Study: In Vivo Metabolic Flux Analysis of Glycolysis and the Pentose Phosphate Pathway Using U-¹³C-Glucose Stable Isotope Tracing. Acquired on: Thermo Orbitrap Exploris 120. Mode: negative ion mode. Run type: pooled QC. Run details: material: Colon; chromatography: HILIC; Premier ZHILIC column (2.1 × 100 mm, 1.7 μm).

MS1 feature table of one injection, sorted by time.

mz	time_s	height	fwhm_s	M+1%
204.1241	277	5.8e4	7	-
193.0869	277	4.5e4	8	-
381.1099	277	1.1e5	4	-
209.0302	277	5.5e4	5	-
185.0220	277	4.9e4	6	-
288.9958	277	4.5e4	5	-
324.0827	277	4.4e4	5	-
188.1041	277	4.2e4	4	-
182.0661	277	4.0e4	6	-
346.1270	278	2.1e5	3	-
375.1534	278	2.0e5	3	-
331.1273	278	1.7e5	4	-
319.0909	278	1.6e5	4	-
302.1010	278	1.5e5	4	-
292.0727	278	1.4e5	4	-
208.1189	278	1.2e5	7	-
256.0954	278	1.1e5	3	-
324.0705	278	4.8e4	5	-
203.0868	278	4.0e5	4	-
168.0778	278	2.8e5	4	-
201.0711	278	2.4e5	4	-
197.0221	278	1.6e5	4	-
241.8284	278	7.0e4	4	-
282.2521	278	6.3e4	13	-
167.0118	278	6.2e4	4	-
289.1406	278	5.2e4	3	-
294.0691	278	5.0e4	4	-
241.8225	278	4.7e4	4	-
245.1143	278	3.0e5	5	11
398.1196	278	2.3e5	5	-
218.0784	278	6.7e4	3	-
242.3346	278	6.5e4	4	-
354.0723	278	5.1e4	6	-
287.1250	278	4.4e4	4	-
285.0815	279	3.6e5	4	-
287.9941	279	2.3e5	5	-
161.0218	279	1.9e5	2	-
228.0641	279	1.7e5	3	-
247.9847	279	1.1e5	10	-
396.2178	279	9.7e4	14	-
269.1139	279	4.5e4	6	-
245.0752	279	1.9e5	4	-
160.0377	279	1.9e5	2	-
191.0673	279	1.8e5	3	-
196.0286	280	2.7e5	3	-
278.0516	280	6.4e4	3	-
242.1755	280	5.1e4	5	-
201.0488	280	4.9e4	2	-
186.9659	280	4.9e4	6	-
265.9955	280	2.7e5	3	-
247.0338	280	1.5e5	3	-
293.0062	280	1.4e5	3	-
246.9871	280	1.2e5	9	-
274.0449	280	8.4e4	3	-
230.1147	280	8.3e4	4	-
262.0543	280	8.3e4	3	-
240.0602	280	4.8e4	3	-
187.1088	281	3.7e5	4	11
371.0379	281	1.4e5	2	-
216.0991	281	1.0e5	3	-
314.1334	281	9.9e4	3	-
189.0129	281	7.5e4	4	-
292.0639	281	6.7e4	3	-
298.0317	281	6.4e4	4	-
264.9976	281	6.2e4	4	-
186.0384	281	1.5e5	5	-
219.9762	281	1.1e5	8	-
174.9685	281	8.8e4	9	-
292.0085	281	6.3e4	4	-
301.9714	281	5.1e4	3	-
213.0368	281	4.6e4	4	-
221.9716	281	4.2e4	4	-
256.0438	281	4.1e4	3	-
176.9845	281	4.0e4	5	-
220.9741	282	1.7e5	7	6
186.0259	282	1.6e5	5	16
161.0219	282	1.2e5	2	-
160.0377	282	1.2e5	2	-
196.9296	282	9.8e4	3	-
213.0493	282	6.4e4	7	-
223.9406	282	5.9e4	3	-
311.0985	282	4.8e4	3	-
268.0290	282	4.2e4	4	-
154.9475	282	8.1e4	4	-
172.9581	282	5.1e4	3	-
317.9770	282	4.3e4	5	-
226.9965	283	9.2e4	3	-
194.9059	283	2.2e5	3	-
278.9813	284	2.4e5	6	-
330.0809	284	1.2e5	4	-
166.9753	284	3.9e5	3	-
390.1020	284	2.1e5	4	14
241.0942	284	6.9e4	3	-
173.0935	285	3.0e5	3	-
199.0014	285	2.3e5	3	-
286.0699	285	2.1e5	3	-
284.0990	285	2.0e5	3	-
202.0728	285	1.8e5	3	-
314.1189	285	1.8e5	2	-
166.0545	285	1.2e5	3	-
